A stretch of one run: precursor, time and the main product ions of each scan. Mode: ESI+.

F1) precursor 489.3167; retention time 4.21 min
233.168 = 100 / 263.142 = 67 / 120.084 = 59 / 261.163 = 48 / 86.101 = 40 / 116.075 = 24 / 229.158 = 22 / 234.171 = 17 / 345.145 = 14 / 199.183 = 14 / 264.145 = 12 / 302.153 = 11 / 70.071 = 11 / 159.094 = 9.

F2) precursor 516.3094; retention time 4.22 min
126.026 = 100 / 337.255 = 62 / 462.268 = 62 / 161.136 = 27 / 319.244 = 24 / 480.280 = 24 / 355.266 = 21 / 208.067 = 21 / 463.271 = 21 / 338.258 = 20 / 159.120 = 18 / 147.120 = 18 / 199.151 = 15 / 213.165 = 14.

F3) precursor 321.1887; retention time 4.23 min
150.095 = 100 / 136.080 = 92 / 148.079 = 87 / 108.085 = 72 / 168.105 = 68 / 194.084 = 65 / 166.090 = 47 / 126.096 = 38 / 178.089 = 32 / 196.099 = 32 / 83.091 = 24 / 134.063 = 24 / 164.073 = 21 / 176.074 = 19.

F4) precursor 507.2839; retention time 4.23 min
382.261 = 100 / 221.158 = 54 / 126.026 = 47 / 383.264 = 30 / 120.085 = 25 / 144.105 = 22 / 381.277 = 21 / 435.260 = 20 / 85.033 = 16 / 175.152 = 15 / 346.168 = 14 / 203.147 = 13 / 185.134 = 12 / 137.099 = 11.

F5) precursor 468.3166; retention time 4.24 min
156.081 = 100 / 110.076 = 56 / 422.306 = 17 / 466.292 = 14 / 344.174 = 13 / 157.084 = 9 / 345.177 = 8 / 180.105 = 7 / 420.287 = 7 / 423.307 = 5 / 111.079 = 5 / 213.166 = 5 / 147.121 = 5 / 125.101 = 5.

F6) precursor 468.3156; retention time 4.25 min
156.080 = 100 / 110.075 = 60 / 422.302 = 18 / 466.292 = 17 / 344.173 = 12 / 342.160 = 9 / 180.106 = 8 / 343.164 = 7 / 466.235 = 7 / 345.181 = 7 / 86.100 = 6 / 157.081 = 6 / 297.163 = 5 / 109.104 = 5.

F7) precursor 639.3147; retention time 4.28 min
345.146 = 100 / 346.149 = 22 / 470.229 = 12 / 514.221 = 4 / 471.234 = 4 / 347.152 = 3.

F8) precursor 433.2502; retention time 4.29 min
361.221 = 100 / 362.225 = 23 / 159.095 = 6 / 290.214 = 3 / 130.071 = 3 / 272.178 = 3 / 363.225 = 3 / 308.220 = 3 / 120.083 = 3 / 144.082 = 2 / 263.082 = 2 / 180.104 = 2 / 308.175 = 2.

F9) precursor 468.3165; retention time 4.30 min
156.080 = 100 / 110.075 = 61 / 422.304 = 22 / 180.105 = 11 / 157.082 = 9 / 423.304 = 8 / 111.078 = 5 / 86.100 = 5 / 466.290 = 4 / 277.216 = 4 / 109.105 = 4 / 95.065 = 3 / 112.091 = 3 / 424.315 = 3.

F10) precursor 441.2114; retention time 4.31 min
177.058 = 100 / 145.032 = 32 / 178.061 = 12 / 265.157 = 10 / 117.037 = 4 / 149.063 = 4 / 146.035 = 3 / 248.132 = 3.

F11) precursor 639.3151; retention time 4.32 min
345.147 = 100 / 346.152 = 30 / 472.245 = 23 / 470.231 = 12 / 347.158 = 8 / 471.235 = 7 / 473.248 = 5 / 514.220 = 4 / 482.232 = 3 / 515.226 = 3 / 389.173 = 3 / 512.234 = 2 / 177.057 = 2 / 116.075 = 2.

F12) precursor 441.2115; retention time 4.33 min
177.058 = 100 / 145.032 = 34 / 178.061 = 11 / 265.157 = 8 / 117.037 = 5 / 149.063 = 5 / 146.035 = 4 / 248.131 = 2.

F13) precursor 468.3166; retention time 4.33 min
156.080 = 100 / 110.075 = 54 / 422.303 = 16 / 180.105 = 12 / 157.084 = 11 / 342.161 = 7 / 466.291 = 6 / 423.303 = 6 / 111.078 = 5 / 159.095 = 4 / 343.167 = 4 / 86.101 = 4 / 205.101 = 4 / 147.120 = 3.

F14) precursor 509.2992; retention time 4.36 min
384.277 = 100 / 126.026 = 50 / 259.193 = 34 / 85.033 = 29 / 385.279 = 29 / 297.209 = 19 / 330.176 = 17 / 383.292 = 16 / 144.106 = 14 / 385.142 = 14 / 180.104 = 12 / 348.185 = 12 / 177.167 = 10 / 195.177 = 9.

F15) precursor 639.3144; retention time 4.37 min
345.147 = 100 / 346.152 = 30 / 472.245 = 18 / 470.230 = 9 / 347.159 = 8 / 639.306 = 8 / 514.218 = 5 / 471.236 = 5 / 473.251 = 5 / 515.226 = 4 / 406.128 = 3 / 180.105 = 2 / 516.237 = 2.

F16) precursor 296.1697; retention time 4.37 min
285.162 = 100 / 124.079 = 92 / 211.125 = 44 / 164.074 = 37 / 110.065 = 35 / 136.079 = 33 / 125.087 = 25 / 225.143 = 19 / 126.093 = 18 / 269.129 = 17 / 286.165 = 17 / 271.147 = 17 / 283.147 = 14 / 212.132 = 13.

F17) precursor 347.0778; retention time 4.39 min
260.040 = 100 / 242.030 = 94 / 214.035 = 51 / 186.040 = 28 / 159.030 = 23 / 278.992 = 18 / 148.079 = 15 / 261.044 = 12 / 170.064 = 11 / 224.094 = 7 / 189.013 = 6 / 147.123 = 6 / 119.089 = 6 / 215.042 = 5.

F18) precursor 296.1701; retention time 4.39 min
124.079 = 100 / 211.127 = 64 / 285.161 = 62 / 110.064 = 54 / 125.087 = 41 / 225.142 = 28 / 164.074 = 27 / 136.080 = 26 / 270.140 = 24 / 271.145 = 22 / 269.128 = 21 / 96.084 = 20 / 286.170 = 19 / 283.145 = 19.

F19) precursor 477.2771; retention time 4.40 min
405.248 = 100 / 406.251 = 27 / 462.272 = 8 / 187.148 = 8 / 162.115 = 8 / 126.026 = 8 / 301.154 = 7 / 86.101 = 7 / 116.076 = 7 / 225.164 = 6 / 159.120 = 6 / 399.112 = 6 / 407.248 = 6 / 137.063 = 6.

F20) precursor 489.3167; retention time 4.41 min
233.168 = 100 / 120.085 = 52 / 261.163 = 44 / 86.101 = 33 / 116.074 = 27 / 234.171 = 18 / 229.158 = 17 / 262.165 = 8 / 121.088 = 6 / 230.160 = 3 / 374.246 = 3 / 87.104 = 2.

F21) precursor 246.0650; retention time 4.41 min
228.051 = 100 / 182.064 = 17 / 229.055 = 11 / 194.064 = 9 / 212.073 = 7 / 230.046 = 5 / 167.075 = 4 / 184.077 = 3 / 246.061 = 3 / 166.068 = 3 / 183.069 = 2 / 195.070 = 2 / 154.069 = 2 / 159.030 = 2.

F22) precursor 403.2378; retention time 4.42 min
331.211 = 100 / 403.232 = 81 / 332.215 = 16.

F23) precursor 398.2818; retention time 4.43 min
131.074 = 100 / 331.215 = 28 / 103.079 = 23 / 263.084 = 12 / 132.077 = 10 / 396.248 = 10 / 117.096 = 9 / 379.307 = 8 / 175.136 = 8 / 361.282 = 8 / 171.120 = 7 / 290.190 = 7 / 131.053 = 7 / 117.075 = 7.

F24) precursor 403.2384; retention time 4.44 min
331.212 = 100 / 403.233 = 81 / 332.216 = 17.

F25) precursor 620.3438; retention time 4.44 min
206.121 = 100 / 454.272 = 86 / 277.194 = 84 / 472.283 = 70 / 466.236 = 47 / 455.269 = 29 / 620.335 = 29 / 467.241 = 26 / 473.285 = 22 / 373.179 = 19 / 591.320 = 18 / 278.197 = 16 / 468.250 = 15 / 207.124 = 13.

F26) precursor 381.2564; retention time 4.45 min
131.074 = 100 / 103.079 = 35 / 231.140 = 24 / 213.131 = 20 / 185.136 = 20 / 185.102 = 16 / 119.090 = 15 / 120.089 = 11 / 177.132 = 9 / 95.090 = 9 / 157.103 = 9 / 91.058 = 9 / 232.144 = 8 / 107.089 = 8.

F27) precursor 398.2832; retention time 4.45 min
131.074 = 100 / 331.213 = 29 / 103.079 = 18 / 132.078 = 6 / 235.003 = 5 / 361.290 = 5 / 117.094 = 4 / 379.302 = 3 / 85.069 = 3 / 344.264 = 3 / 364.283 = 3 / 145.106 = 3 / 147.084 = 3 / 163.080 = 3.

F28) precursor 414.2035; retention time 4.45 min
151.079 = 100 / 345.193 = 21 / 191.111 = 16 / 273.168 = 12 / 126.026 = 10 / 152.083 = 9 / 264.128 = 8 / 123.083 = 7 / 271.172 = 7 / 177.094 = 5 / 95.088 = 5 / 131.076 = 4 / 173.137 = 3 / 412.237 = 3.

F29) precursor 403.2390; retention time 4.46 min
331.211 = 100 / 332.215 = 17 / 333.218 = 2.

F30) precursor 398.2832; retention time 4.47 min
131.074 = 100 / 331.211 = 26 / 103.080 = 21 / 132.078 = 7 / 175.138 = 4 / 117.094 = 4 / 235.003 = 4 / 85.070 = 3 / 189.113 = 3 / 346.275 = 3 / 59.054 = 3 / 364.283 = 3 / 109.106 = 2 / 344.259 = 2.

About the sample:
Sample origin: Mus musculus
Acquired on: impact
Preparation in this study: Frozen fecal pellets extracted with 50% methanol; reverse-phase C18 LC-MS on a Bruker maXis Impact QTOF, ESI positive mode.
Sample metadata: treatment: uninfected control; latitude and longitude as deposited: 32.84 N, 117.26 W; health: healthy; infection phase: post; material: feces; time: day 49 post-infection; method: LC-MS C18 positive ESI, maXis Impact; extract: 50% methanol
